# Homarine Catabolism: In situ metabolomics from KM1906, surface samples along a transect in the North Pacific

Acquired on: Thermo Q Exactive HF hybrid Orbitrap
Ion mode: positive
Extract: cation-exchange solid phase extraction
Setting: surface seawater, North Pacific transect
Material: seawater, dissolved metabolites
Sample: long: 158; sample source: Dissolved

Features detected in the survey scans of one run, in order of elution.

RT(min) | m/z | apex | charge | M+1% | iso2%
0.08 | 108.045 | 6.9e4 | - | - | -
0.08 | 109.102 | 6.1e4 | - | - | -
0.08 | 122.060 | 6.0e4 | - | - | -
0.11 | 95.019 | 7.2e4 | - | - | -
0.12 | 227.365 | 7.8e4 | - | - | -
0.12 | 96.045 | 6.5e4 | - | - | -
0.12 | 128.107 | 4.3e4 | - | - | -
0.12 | 110.060 | 4.1e4 | - | - | -
0.12 | 110.072 | 2.9e4 | - | - | -
0.14 | 73.079 | 7.0e4 | - | - | -
0.14 | 73.077 | 4.7e4 | - | - | -
0.15 | 365.104 | 6.2e4 | - | - | -
0.15 | 479.220 | 4.8e4 | - | - | -
0.15 | 708.512 | 4.6e4 | - | - | -
0.15 | 179.064 | 4.5e4 | - | - | -
0.15 | 436.177 | 4.1e4 | - | - | -
0.15 | 90.111 | 3.8e4 | - | - | -
0.15 | 232.114 | 3.5e4 | - | - | -
0.15 | 117.114 | 3.4e4 | - | - | -
0.15 | 381.384 | 2.6e4 | - | - | -
0.17 | 112.062 | 7.7e4 | - | - | -
0.17 | 408.146 | 7.6e4 | - | - | -
0.17 | 66.035 | 5.5e4 | - | - | -
0.17 | 354.099 | 4.8e4 | - | - | -
0.17 | 69.045 | 4.4e4 | - | - | -
0.17 | 101.079 | 4.0e4 | - | - | -
0.17 | 148.112 | 4.0e4 | - | - | -
0.17 | 208.191 | 4.0e4 | - | - | -
0.17 | 96.056 | 3.8e4 | - | - | -
0.18 | 367.094 | 6.3e4 | - | - | -
0.18 | 149.117 | 3.0e4 | - | - | -
0.18 | 319.055 | 2.7e4 | - | - | -
0.20 | 343.296 | 4.9e4 | - | - | -
0.20 | 140.144 | 3.5e4 | - | - | -
0.22 | 358.202 | 6.8e4 | 1 | 26 | -
0.22 | 536.166 | 3.9e4 | - | - | -
0.22 | 115.076 | 2.9e4 | - | - | -
0.22 | 88.051 | 2.6e4 | - | - | -
0.23 | 342.108 | 6.4e4 | - | - | -
0.23 | 384.359 | 3.3e4 | - | - | -
0.23 | 199.054 | 3.1e4 | - | - | -
0.23 | 144.081 | 2.6e4 | - | - | -
0.23 | 136.076 | 2.4e4 | - | - | -
0.23 | 211.200 | 2.3e4 | - | - | -
0.23 | 126.092 | 2.2e4 | - | - | -
0.25 | 141.113 | 7.0e4 | - | - | -
0.25 | 306.181 | 2.3e4 | - | - | -
0.25 | 383.114 | 1.5e4 | - | - | -
0.28 | 158.097 | 2.4e4 | - | - | -
0.28 | 159.102 | 2.3e4 | - | - | -
0.28 | 78.956 | 1.9e4 | - | - | -
0.28 | 126.075 | 1.8e4 | - | - | -
0.29 | 193.002 | 2.7e4 | - | - | -
0.29 | 166.050 | 2.4e4 | - | - | -
0.29 | 302.305 | 2.2e4 | - | - | -
0.29 | 227.362 | 2.1e4 | - | - | -
0.29 | 150.128 | 1.9e4 | - | - | -
0.29 | 261.144 | 1.9e4 | - | - | -
0.29 | 107.086 | 1.8e4 | - | - | -
0.29 | 89.060 | 1.7e4 | - | - | -
0.29 | 151.097 | 1.5e4 | - | - | -
0.29 | 272.138 | 1.5e4 | - | - | -
0.31 | 141.113 | 6.4e4 | - | - | -
0.31 | 255.075 | 3.5e4 | - | - | -
0.31 | 211.108 | 2.8e4 | - | - | -
0.31 | 186.953 | 2.4e4 | - | - | -
0.31 | 356.280 | 2.4e4 | - | - | -
0.31 | 208.935 | 2.0e4 | - | - | -
0.32 | 436.343 | 5.1e4 | - | - | -
0.32 | 388.212 | 3.3e4 | - | - | -
0.32 | 371.327 | 2.1e4 | - | - | -
0.32 | 141.983 | 2.0e4 | - | - | -
0.32 | 120.081 | 1.7e4 | - | - | -
0.32 | 493.328 | 1.7e4 | - | - | -
0.32 | 112.089 | 1.7e4 | - | - | -
0.32 | 184.889 | 1.6e4 | - | - | -
0.34 | 139.988 | 4.6e4 | - | - | -
0.34 | 105.045 | 3.7e4 | - | - | -
0.34 | 164.067 | 1.9e4 | - | - | -
0.34 | 234.134 | 1.8e4 | - | - | -
0.34 | 209.013 | 1.5e4 | - | - | -
0.34 | 220.169 | 1.5e4 | - | - | -
0.36 | 285.201 | 7.4e4 | - | - | -
0.36 | 181.015 | 2.5e4 | - | - | -
0.36 | 105.034 | 1.6e4 | - | - | -
0.37 | 234.918 | 3.6e4 | - | - | -
0.37 | 138.066 | 3.0e4 | - | - | -
0.37 | 314.148 | 2.4e4 | - | - | -
0.37 | 193.134 | 1.9e4 | - | - | -
0.39 | 212.033 | 3.8e4 | - | - | -
0.39 | 289.249 | 3.3e4 | - | - | -
0.39 | 246.243 | 2.6e4 | - | - | -
0.39 | 150.092 | 2.3e4 | - | - | -
0.39 | 230.916 | 2.1e4 | - | - | -
0.39 | 234.206 | 1.5e4 | - | - | -
0.40 | 257.070 | 1.5e4 | - | - | -
0.40 | 186.034 | 1.5e4 | - | - | -
0.42 | 288.113 | 6.0e4 | - | - | -
0.42 | 358.234 | 3.2e4 | - | - | -
0.42 | 213.065 | 2.0e4 | - | - | -
